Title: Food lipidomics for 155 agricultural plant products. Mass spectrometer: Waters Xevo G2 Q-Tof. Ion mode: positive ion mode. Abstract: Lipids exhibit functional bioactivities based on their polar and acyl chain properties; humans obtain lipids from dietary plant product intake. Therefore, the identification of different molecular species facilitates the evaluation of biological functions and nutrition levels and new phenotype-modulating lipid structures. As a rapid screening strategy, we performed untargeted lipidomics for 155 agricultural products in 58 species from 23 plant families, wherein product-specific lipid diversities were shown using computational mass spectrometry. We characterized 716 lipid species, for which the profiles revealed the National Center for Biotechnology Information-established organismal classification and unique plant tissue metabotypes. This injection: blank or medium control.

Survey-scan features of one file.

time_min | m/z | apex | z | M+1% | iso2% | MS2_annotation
3.19 | 371.312 | 3.0e3 | - | - | - |
3.19 | 209.075 | 6.1e2 | - | - | - |
3.20 | 413.273 | 6.9e2 | - | - | - |
3.20 | 188.956 | 7.1e2 | - | - | - |
3.23 | 190.959 | 8.3e2 | - | - | - |
3.24 | 188.960 | 7.6e2 | - | - | - |
3.29 | 279.161 | 8.7e2 | - | - | - |
3.29 | 149.932 | 1.1e3 | - | - | - |
3.29 | 147.933 | 1.0e3 | - | - | - |
3.30 | 188.960 | 9.4e2 | - | - | - |
3.30 | 167.035 | 8.0e2 | - | - | - |
3.30 | 312.328 | 7.9e2 | - | - | - |
3.35 | 338.341 | 5.1e4 | 1 | 25 | 3 | C22H44NO+
3.35 | 675.673 | 4.7e3 | 1 | 38 | - |
3.40 | 149.024 | 1.2e3 | - | - | - |
3.40 | 419.319 | 9.4e2 | - | - | - |
3.42 | 147.933 | 8.2e2 | - | - | - |
3.43 | 188.959 | 1.0e3 | - | - | - |
3.44 | 169.134 | 6.2e2 | - | - | - |
3.45 | 149.933 | 9.4e2 | - | - | - |
3.46 | 419.314 | 1.8e3 | - | - | - |
3.49 | 450.357 | 7.1e2 | - | - | - |
3.49 | 339.341 | 6.2e2 | - | - | - |
3.49 | 420.317 | 6.6e2 | - | - | - |
3.50 | 399.345 | 6.5e2 | - | - | - |
3.52 | 149.935 | 1.0e3 | - | - | - |
3.53 | 391.283 | 2.2e3 | - | - | - |
3.53 | 190.959 | 1.0e3 | - | - | - |
3.56 | 167.036 | 6.4e2 | - | - | - |
3.57 | 149.932 | 8.2e2 | - | - | - |
3.58 | 170.130 | 7.2e2 | - | - | - |
3.58 | 392.290 | 6.4e2 | 1 | 37 | - |
3.60 | 190.958 | 1.0e3 | - | - | - |
3.62 | 169.135 | 1.2e3 | - | - | - |
3.62 | 171.147 | 8.1e2 | - | - | - |
3.63 | 149.932 | 1.1e3 | - | - | - |
3.69 | 338.339 | 8.3e2 | - | - | - |
3.70 | 341.351 | 6.5e2 | - | - | - |
3.71 | 340.356 | 3.8e3 | - | - | - |
3.71 | 341.366 | 7.9e2 | - | - | - |
3.73 | 167.034 | 7.1e2 | - | - | - |
3.74 | 366.374 | 7.2e2 | - | - | - |
3.75 | 149.024 | 8.7e2 | - | - | - |
3.75 | 338.343 | 8.2e2 | - | - | - |
3.77 | 190.957 | 8.8e2 | - | - | - |
3.78 | 169.135 | 9.6e2 | - | - | - |
3.78 | 149.932 | 8.5e2 | - | - | - |
3.79 | 188.959 | 1.2e3 | - | - | - |
3.79 | 486.456 | 6.3e2 | - | - | - |
3.80 | 486.444 | 7.7e2 | - | - | - |
3.80 | 169.125 | 8.1e2 | - | - | - |
3.81 | 428.376 | 2.3e3 | 1 | 19 | - |
3.81 | 444.403 | 6.5e2 | - | - | - |
3.81 | 427.378 | 7.8e3 | - | - | - |
3.82 | 315.254 | 8.2e2 | - | - | - |
3.82 | 149.026 | 7.4e2 | - | - | - |
3.82 | 169.135 | 7.3e2 | - | - | - |
3.82 | 458.421 | 6.5e2 | 1 | 22 | - |
3.83 | 147.931 | 8.3e2 | - | - | - |
3.83 | 190.959 | 7.4e2 | - | - | - |
3.86 | 171.149 | 8.2e2 | - | - | - |
3.86 | 170.130 | 9.2e2 | - | - | - |
3.87 | 391.283 | 1.6e3 | - | - | - |
3.88 | 171.151 | 6.2e2 | - | - | - |
3.89 | 147.932 | 1.0e3 | - | - | - |
3.89 | 428.388 | 7.7e2 | - | - | - |
3.93 | 188.960 | 9.0e2 | - | - | - |
3.98 | 147.939 | 9.9e2 | - | - | - |
3.98 | 149.020 | 6.3e2 | - | - | - |
4.00 | 190.959 | 8.6e2 | - | - | - |
4.03 | 147.934 | 8.1e2 | - | - | - |
4.03 | 392.290 | 7.8e2 | - | - | - |
4.03 | 149.932 | 9.6e2 | - | - | - |
4.04 | 149.022 | 6.1e2 | - | - | - |
4.07 | 170.128 | 1.1e3 | - | - | - |
4.07 | 188.957 | 1.0e3 | - | - | - |
4.08 | 147.929 | 9.3e2 | - | - | - |
4.08 | 427.379 | 6.8e2 | - | - | - |
4.09 | 427.374 | 1.0e3 | - | - | - |
4.10 | 149.932 | 9.5e2 | - | - | - |
4.13 | 190.959 | 8.0e2 | - | - | - |
4.14 | 169.134 | 8.9e2 | - | - | - |
4.16 | 171.147 | 6.3e2 | - | - | - |
4.18 | 147.930 | 9.8e2 | - | - | - |
4.19 | 170.129 | 7.2e2 | - | - | - |
4.19 | 149.025 | 6.4e2 | - | - | - |
4.25 | 149.023 | 6.4e2 | - | - | - |
4.27 | 170.132 | 9.8e2 | - | - | - |
4.27 | 509.500 | 9.8e2 | - | - | - |
4.27 | 147.933 | 8.2e2 | - | - | - |
4.29 | 188.959 | 7.6e2 | - | - | - |
4.30 | 171.151 | 8.4e2 | - | - | - |
4.31 | 170.129 | 8.8e2 | - | - | - |
4.33 | 190.961 | 6.9e2 | - | - | - |
4.34 | 149.025 | 6.9e2 | - | - | - |
4.37 | 147.933 | 1.0e3 | - | - | - |
4.37 | 169.136 | 7.1e2 | - | - | - |
4.40 | 188.961 | 8.5e2 | - | - | - |
4.41 | 149.932 | 1.4e3 | - | - | - |
4.41 | 170.134 | 6.6e2 | - | - | - |
4.42 | 536.159 | 1.8e3 | 1 | 38 | 40 |
4.44 | 147.931 | 8.3e2 | - | - | - |
4.44 | 188.959 | 7.5e2 | - | - | - |
4.45 | 391.278 | 1.0e3 | - | - | - |
4.47 | 156.136 | 6.5e2 | - | - | - |
4.48 | 147.934 | 8.3e2 | - | - | - |
4.49 | 391.284 | 1.3e3 | - | - | - |
4.51 | 171.150 | 6.8e2 | - | - | - |
4.52 | 147.931 | 8.7e2 | - | - | - |
4.56 | 391.275 | 9.7e2 | - | - | - |
4.56 | 147.927 | 7.1e2 | - | - | - |
4.59 | 391.284 | 1.3e3 | 1 | 24 | - |
4.59 | 190.958 | 1.1e3 | - | - | - |
4.59 | 169.136 | 7.4e2 | - | - | - |
4.60 | 170.134 | 7.8e2 | - | - | - |
4.61 | 149.024 | 6.3e2 | - | - | - |
4.62 | 149.932 | 1.1e3 | - | - | - |
4.62 | 170.130 | 1.2e3 | - | - | - |
4.63 | 392.282 | 6.9e2 | - | - | - |
4.65 | 391.279 | 1.1e3 | - | - | - |
4.67 | 596.600 | 2.7e3 | - | - | - |
4.67 | 582.587 | 9.1e2 | 1 | 43 | - |
4.68 | 537.534 | 1.9e4 | 1 | 40 | 8 |
4.69 | 595.588 | 2.4e3 | - | - | - |
4.71 | 624.603 | 7.9e2 | 1 | 41 | - |
4.73 | 171.147 | 9.0e2 | - | - | - |
4.74 | 170.129 | 1.0e3 | - | - | - |
4.75 | 149.929 | 1.1e3 | - | - | - |
4.75 | 169.134 | 7.5e2 | - | - | - |
4.77 | 391.284 | 1.5e3 | - | - | - |
4.79 | 171.149 | 1.1e3 | - | - | - |
4.79 | 188.957 | 8.4e2 | - | - | - |
4.80 | 147.932 | 1.1e3 | - | - | - |
4.82 | 149.931 | 7.8e2 | - | - | - |
4.84 | 149.023 | 6.9e2 | - | - | - |
4.85 | 391.281 | 1.5e3 | - | - | - |
4.85 | 190.957 | 1.0e3 | - | - | - |
4.85 | 188.959 | 8.4e2 | - | - | - |
4.88 | 170.130 | 8.5e2 | - | - | - |
4.89 | 149.933 | 8.6e2 | - | - | - |
4.89 | 169.134 | 6.8e2 | - | - | - |
4.90 | 1194.827 | 6.0e2 | - | - | - |
4.91 | 610.185 | 1.2e3 | 1 | 54 | - |
4.93 | 301.217 | 6.2e2 | - | - | - |
4.94 | 170.131 | 9.3e2 | - | - | - |
4.95 | 391.281 | 1.4e3 | - | - | - |
4.96 | 188.957 | 1.0e3 | - | - | - |
4.96 | 147.934 | 7.7e2 | - | - | - |
4.96 | 279.158 | 6.5e2 | - | - | - |
4.97 | 149.932 | 8.7e2 | - | - | - |
4.98 | 190.958 | 8.4e2 | - | - | - |
5.01 | 147.931 | 9.9e2 | - | - | - |
5.01 | 171.147 | 6.9e2 | - | - | - |
5.02 | 171.152 | 6.0e2 | - | - | - |
5.06 | 663.451 | 2.5e4 | 1 | 46 | 14 | Tris(2,4-di-tert-butylphenyl)phosphate, C42H63O4P [M+H]+
5.06 | 722.519 | 6.3e3 | 1 | 37 | - |
5.06 | 680.478 | 5.2e3 | 1 | 46 | 10 |
5.06 | 721.504 | 4.9e3 | - | - | - |
5.06 | 708.512 | 2.8e3 | - | - | - |
5.06 | 750.521 | 2.0e3 | 1 | 46 | 13 |
5.06 | 694.491 | 1.7e3 | - | - | - |
5.07 | 796.560 | 1.1e3 | - | - | - |
5.07 | 736.499 | 8.0e2 | 1 | 76 | 14 |
5.07 | 1343.917 | 7.2e2 | - | - | - |
5.08 | 810.575 | 7.8e2 | 1 | 54 | - |
5.09 | 810.564 | 6.6e2 | 1 | 64 | - |
5.11 | 169.134 | 7.4e2 | - | - | - |
5.13 | 623.621 | 2.2e3 | - | - | - |
5.13 | 567.583 | 6.6e2 | - | - | - |
5.14 | 625.639 | 9.6e2 | - | - | - |
5.14 | 698.661 | 7.2e2 | - | - | - |
5.14 | 610.620 | 6.4e2 | - | - | - |
5.14 | 279.164 | 6.1e2 | - | - | - |
5.15 | 565.564 | 1.7e4 | 1 | 39 | 9 |
5.16 | 624.630 | 2.3e3 | - | - | - |
5.16 | 698.671 | 6.1e2 | 1 | 50 | - |
5.20 | 169.135 | 6.5e2 | - | - | - |
5.21 | 149.932 | 8.1e2 | - | - | - |
5.27 | 147.933 | 8.9e2 | - | - | - |
5.27 | 188.961 | 9.9e2 | - | - | - |
5.28 | 170.131 | 9.0e2 | - | - | - |
5.30 | 149.934 | 1.1e3 | - | - | - |
5.34 | 391.284 | 1.3e3 | - | - | - |
5.37 | 188.957 | 6.8e2 | - | - | - |
5.38 | 684.198 | 8.6e2 | - | - | - |
5.38 | 149.934 | 8.3e2 | - | - | - |
5.40 | 190.960 | 8.8e2 | - | - | - |
5.41 | 684.205 | 6.1e2 | - | - | - |
5.44 | 171.152 | 7.9e2 | - | - | - |
5.45 | 149.027 | 6.1e2 | - | - | - |
5.46 | 169.136 | 1.1e3 | - | - | - |
5.48 | 170.131 | 9.4e2 | - | - | - |
5.49 | 171.152 | 6.0e2 | - | - | - |
5.49 | 391.286 | 1.1e3 | - | - | - |
5.53 | 391.283 | 1.5e3 | - | - | - |
5.54 | 188.961 | 7.7e2 | - | - | - |
5.55 | 147.933 | 1.1e3 | - | - | - |
5.62 | 651.652 | 8.6e2 | - | - | - |
5.62 | 149.931 | 9.4e2 | - | - | - |
5.63 | 169.134 | 8.1e2 | - | - | - |
